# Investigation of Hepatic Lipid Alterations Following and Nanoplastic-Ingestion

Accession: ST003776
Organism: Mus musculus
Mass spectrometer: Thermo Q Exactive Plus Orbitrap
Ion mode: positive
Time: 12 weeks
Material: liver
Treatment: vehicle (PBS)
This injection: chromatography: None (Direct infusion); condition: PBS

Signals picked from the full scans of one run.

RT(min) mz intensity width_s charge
11.08 427.1492 4.0e4 3 -
11.08 381.1536 4.0e4 2 -
11.08 420.3546 3.9e4 3 -
11.08 417.2522 3.9e4 3 -
11.08 395.2271 3.8e4 2 -
11.08 407.1887 3.5e4 2 -
11.08 410.2379 3.3e4 3 -
11.08 400.2177 3.3e4 3 -
11.08 384.2589 3.3e4 3 -
11.08 394.3523 3.2e4 2 -
11.08 404.3366 3.1e4 5 -
11.08 414.3574 3.0e4 2 -
11.08 407.1313 3.0e4 3 -
11.08 423.2138 3.0e4 3 -
11.08 421.1829 2.9e4 2 -
11.08 385.1642 2.9e4 4 -
11.08 420.3312 2.8e4 3 -
11.08 380.3367 2.8e4 3 -
11.08 421.2588 2.8e4 6 -
11.08 391.1935 2.7e4 2 -
11.08 399.2461 2.6e4 4 -
11.08 398.2022 2.5e4 4 -
11.08 386.3626 2.5e4 4 -
11.08 412.2900 2.5e4 3 -
11.08 418.2792 2.4e4 3 -
11.08 425.2530 2.3e4 4 -
11.08 399.3576 2.3e4 5 -
11.08 385.1203 2.2e4 5 -
11.08 427.1419 2.1e4 5 -
11.08 396.4198 2.1e4 3 -
11.08 396.1707 2.0e4 5 -
11.08 424.1654 2.0e4 6 -
11.08 398.3261 2.0e4 4 -
11.08 417.2263 1.5e4 8 -
11.08 416.0356 1.2e4 5 -
11.08 429.2329 1.1e4 6 -
11.08 380.3089 1.0e4 5 -
11.08 413.3081 8.6e3 3 -
11.09 400.3419 3.5e4 9 -
11.09 389.1587 2.8e4 3 -
11.09 398.2745 2.7e4 3 -
11.09 386.2753 2.6e4 3 -
11.09 418.3158 2.3e4 3 -
11.09 385.3462 2.2e4 5 -
11.09 423.2206 2.1e4 3 -
11.09 425.3628 1.8e4 5 -
11.09 399.2221 1.8e4 7 -
11.09 392.2141 1.1e4 6 -
11.10 427.2367 1.2e4 5 -
11.11 382.4404 2.7e4 3 -
11.11 408.2587 2.1e4 7 -
11.11 426.3057 1.2e4 6 -
11.11 408.3099 8.1e3 8 -
11.12 408.1633 1.2e4 4 -
11.12 405.2994 1.2e4 6 -
11.13 401.3412 9.9e3 3 -
11.13 402.1906 2.6e4 7 -
